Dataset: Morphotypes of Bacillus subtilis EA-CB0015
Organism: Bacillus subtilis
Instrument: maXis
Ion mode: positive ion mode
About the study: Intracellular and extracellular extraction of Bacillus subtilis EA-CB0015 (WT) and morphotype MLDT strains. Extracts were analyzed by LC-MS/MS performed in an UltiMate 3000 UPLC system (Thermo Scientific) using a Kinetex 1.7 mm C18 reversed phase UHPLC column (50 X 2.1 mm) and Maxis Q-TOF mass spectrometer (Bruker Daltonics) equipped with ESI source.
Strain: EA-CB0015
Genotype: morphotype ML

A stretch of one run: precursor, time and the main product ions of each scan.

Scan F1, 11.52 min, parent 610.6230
281.292 (15)
282.277 (100)
283.285 (13)
299.306 (35)
300.307 (5)
309.326 (19)
310.309 (51)
311.301 (12)
327.334 (28)
565.557 (9)

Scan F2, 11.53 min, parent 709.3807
132.988 (8)
175.036 (6)
312.294 (6)
495.251 (13)
496.256 (6)
551.320 (17)
663.450 (11)
693.345 (7)
707.451 (12)
709.380 (100)

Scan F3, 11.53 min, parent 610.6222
281.294 (22)
282.278 (100)
283.277 (11)
299.303 (34)
309.326 (26)
310.310 (92)
311.312 (23)
327.337 (25)
328.347 (6)
565.565 (10)

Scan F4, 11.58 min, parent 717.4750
137.141 (5)
172.108 (7)
175.038 (6)
176.996 (12)
195.004 (100)
245.110 (6)
281.100 (7)
523.468 (12)
715.425 (6)
717.477 (11)

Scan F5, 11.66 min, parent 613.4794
132.988 (5)
193.077 (4)
207.010 (4)
281.287 (4)
282.278 (14)
299.298 (8)
310.308 (10)
311.312 (8)
611.358 (4)
613.473 (100)

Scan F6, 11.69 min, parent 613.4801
158.968 (4)
176.069 (5)
179.071 (5)
281.299 (3)
282.279 (8)
283.269 (3)
310.309 (7)
311.299 (3)
361.193 (3)
613.481 (100)

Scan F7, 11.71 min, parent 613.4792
181.083 (6)
209.080 (6)
226.951 (8)
281.294 (6)
282.285 (11)
309.314 (7)
310.311 (13)
311.315 (10)
315.179 (5)
613.482 (100)

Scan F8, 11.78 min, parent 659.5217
137.062 (6)
158.961 (5)
301.169 (5)
573.411 (25)
574.430 (5)
575.406 (6)
614.488 (6)
631.496 (11)
632.487 (6)
659.526 (100)

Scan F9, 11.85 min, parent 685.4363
103.015 (6)
176.079 (5)
209.082 (6)
237.115 (7)
245.069 (5)
311.291 (7)
429.182 (6)
465.990 (6)
683.284 (5)
685.432 (100)

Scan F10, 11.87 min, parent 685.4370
197.084 (9)
205.041 (6)
248.099 (6)
261.119 (6)
280.037 (6)
343.135 (6)
367.133 (6)
412.264 (7)
683.621 (6)
685.434 (100)

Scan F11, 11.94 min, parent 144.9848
103.958 (14)
105.956 (5)
118.967 (6)
121.969 (100)
123.969 (37)
131.964 (10)
132.058 (5)
133.964 (13)

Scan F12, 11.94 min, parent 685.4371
132.991 (15)
231.062 (7)
235.152 (8)
278.903 (7)
291.158 (8)
315.194 (11)
347.127 (7)
619.519 (27)
620.538 (8)
685.434 (100)

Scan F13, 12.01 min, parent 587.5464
158.966 (8)
176.072 (7)
184.977 (6)
277.134 (5)
279.090 (5)
284.292 (10)
294.178 (6)
323.143 (8)
519.263 (5)
587.547 (100)

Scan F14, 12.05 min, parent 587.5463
132.992 (9)
163.076 (5)
184.980 (6)
209.079 (8)
213.015 (7)
265.146 (7)
267.123 (5)
284.295 (17)
585.442 (6)
587.548 (100)

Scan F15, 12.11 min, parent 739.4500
184.886 (5)
198.974 (100)
199.980 (11)
216.983 (9)
284.814 (5)
313.158 (4)
461.231 (4)
524.467 (4)
570.990 (5)
739.453 (42)

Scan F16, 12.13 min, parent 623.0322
331.951 (16)
393.968 (29)
413.974 (26)
455.989 (15)
475.988 (24)
477.992 (33)
540.003 (100)
541.004 (12)
558.011 (27)
623.032 (77)

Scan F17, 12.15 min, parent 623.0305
393.971 (19)
413.975 (12)
415.971 (14)
455.986 (11)
475.993 (14)
477.984 (33)
540.004 (100)
541.012 (11)
558.015 (24)
623.034 (75)

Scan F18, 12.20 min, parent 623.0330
216.926 (17)
226.954 (24)
393.971 (27)
415.971 (16)
455.980 (16)
475.996 (18)
477.988 (37)
540.006 (100)
558.021 (38)
623.031 (89)

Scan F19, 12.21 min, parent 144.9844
103.960 (10)
105.958 (5)
121.969 (100)
122.973 (3)
123.967 (52)
131.963 (8)
133.962 (5)

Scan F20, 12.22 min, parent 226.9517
96.071 (10)
100.117 (7)
114.138 (9)
121.105 (8)
148.087 (17)
157.976 (7)
184.207 (100)
187.101 (11)
188.117 (7)
201.088 (7)

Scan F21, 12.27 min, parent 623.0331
331.950 (13)
393.970 (26)
413.973 (15)
415.972 (15)
455.985 (24)
475.989 (20)
477.988 (35)
540.005 (100)
558.014 (29)
623.031 (80)

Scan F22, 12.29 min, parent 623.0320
393.968 (26)
413.978 (17)
415.970 (20)
455.985 (18)
475.994 (21)
477.984 (36)
540.003 (100)
541.008 (12)
558.015 (38)
623.031 (94)

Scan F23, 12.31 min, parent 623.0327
393.970 (25)
413.979 (15)
415.973 (13)
455.988 (18)
475.996 (24)
477.989 (39)
540.007 (100)
541.008 (12)
558.019 (38)
623.031 (92)

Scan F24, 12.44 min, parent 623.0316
331.953 (14)
393.971 (25)
413.977 (16)
415.973 (15)
455.988 (23)
475.995 (24)
477.990 (39)
540.007 (100)
558.019 (37)
623.035 (90)

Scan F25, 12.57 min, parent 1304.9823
582.016 (9)
681.958 (14)
683.953 (43)
685.953 (15)
701.967 (100)
702.972 (14)
703.964 (52)
704.959 (10)
711.959 (20)
713.955 (9)

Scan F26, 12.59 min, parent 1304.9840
582.016 (9)
681.951 (14)
683.954 (36)
684.956 (7)
685.950 (15)
701.961 (100)
702.968 (16)
703.961 (53)
704.960 (7)
711.956 (15)

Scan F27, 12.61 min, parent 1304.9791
582.013 (11)
602.028 (9)
681.962 (14)
683.951 (29)
685.954 (13)
701.963 (100)
702.962 (13)
703.960 (42)
711.958 (11)
713.949 (5)

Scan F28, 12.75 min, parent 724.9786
582.024 (16)
602.024 (22)
622.042 (19)
637.951 (17)
681.947 (22)
683.951 (30)
685.945 (22)
701.960 (100)
702.955 (16)
703.958 (71)

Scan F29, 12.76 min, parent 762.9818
540.001 (45)
598.010 (31)
602.021 (90)
675.967 (17)
677.966 (55)
695.975 (100)
721.953 (59)
722.968 (18)
739.968 (51)
740.959 (17)

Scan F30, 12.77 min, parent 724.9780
582.023 (15)
602.026 (18)
622.043 (17)
677.979 (11)
681.958 (15)
683.951 (19)
701.964 (100)
702.961 (18)
703.958 (31)
711.967 (16)

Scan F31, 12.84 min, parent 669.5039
250.901 (6)
520.008 (6)
540.007 (24)
559.087 (5)
582.007 (4)
602.018 (15)
603.036 (5)
622.030 (100)
623.029 (31)
639.501 (5)

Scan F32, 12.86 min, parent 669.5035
120.080 (4)
453.742 (3)
540.010 (13)
558.027 (4)
597.972 (4)
602.012 (5)
621.889 (4)
621.947 (6)
622.029 (100)
623.032 (14)

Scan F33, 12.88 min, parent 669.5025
393.972 (5)
415.985 (5)
478.005 (5)
540.004 (19)
540.999 (6)
558.019 (5)
582.024 (6)
602.022 (22)
622.031 (100)
623.034 (20)

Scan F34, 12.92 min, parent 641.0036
100.990 (23)
470.101 (15)
518.015 (18)
541.020 (15)
543.168 (22)
582.023 (23)
601.961 (20)
602.025 (100)
617.976 (18)
622.012 (29)

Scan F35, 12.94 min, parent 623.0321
331.953 (13)
393.971 (22)
413.976 (14)
415.971 (16)
455.986 (21)
475.992 (26)
477.988 (41)
540.005 (100)
558.017 (34)
623.032 (89)

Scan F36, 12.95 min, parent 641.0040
270.989 (14)
287.932 (16)
319.014 (16)
455.984 (17)
484.979 (14)
519.674 (17)
582.009 (15)
598.674 (15)
602.019 (100)
622.033 (29)

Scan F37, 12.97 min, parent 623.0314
331.954 (12)
393.970 (23)
413.976 (14)
415.971 (14)
455.986 (19)
475.993 (21)
477.989 (37)
540.006 (100)
558.017 (32)
623.032 (84)

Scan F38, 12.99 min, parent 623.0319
331.953 (13)
393.970 (25)
413.977 (15)
415.971 (15)
455.987 (21)
475.993 (22)
477.989 (40)
540.005 (100)
558.016 (35)
623.031 (96)

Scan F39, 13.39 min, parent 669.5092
412.800 (5)
415.951 (5)
498.027 (5)
539.952 (5)
540.013 (12)
602.019 (29)
622.021 (100)
623.034 (16)
624.032 (7)
641.024 (5)

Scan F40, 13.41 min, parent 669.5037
294.996 (7)
457.004 (8)
540.005 (17)
582.039 (6)
602.013 (17)
603.015 (8)
622.029 (100)
622.982 (8)
623.029 (19)
641.006 (8)

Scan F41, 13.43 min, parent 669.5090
186.969 (7)
289.929 (7)
304.943 (6)
415.967 (7)
477.977 (7)
540.009 (17)
602.032 (27)
622.031 (100)
623.030 (12)
624.044 (12)

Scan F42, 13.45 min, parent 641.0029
164.988 (7)
253.994 (7)
394.961 (7)
540.012 (15)
562.037 (10)
582.027 (9)
602.022 (100)
603.035 (18)
619.980 (7)
637.976 (7)

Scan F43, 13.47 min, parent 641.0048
208.011 (8)
246.926 (6)
248.991 (7)
310.904 (8)
437.974 (6)
601.965 (12)
602.022 (100)
603.023 (20)
604.010 (7)
630.963 (7)

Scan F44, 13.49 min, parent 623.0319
331.954 (14)
393.969 (22)
413.977 (14)
415.972 (13)
455.985 (19)
475.994 (24)
477.988 (38)
540.006 (100)
558.015 (33)
623.032 (88)

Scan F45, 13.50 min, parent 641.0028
248.932 (10)
330.951 (8)
540.012 (11)
583.018 (12)
602.022 (100)
603.013 (14)
606.068 (8)
637.968 (11)
640.993 (9)

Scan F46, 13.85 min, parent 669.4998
188.009 (6)
292.982 (6)
310.992 (8)
488.876 (6)
540.008 (26)
582.026 (10)
602.031 (11)
604.072 (7)
622.025 (100)
623.039 (24)

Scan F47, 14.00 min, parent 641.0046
393.966 (11)
455.986 (11)
561.991 (11)
582.019 (16)
583.013 (13)
601.961 (13)
602.019 (100)
603.020 (28)
604.029 (11)
622.025 (12)

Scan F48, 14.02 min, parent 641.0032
280.944 (5)
435.983 (8)
481.984 (6)
517.994 (6)
538.010 (10)
539.998 (11)
582.015 (8)
602.019 (100)
603.013 (18)
640.994 (10)
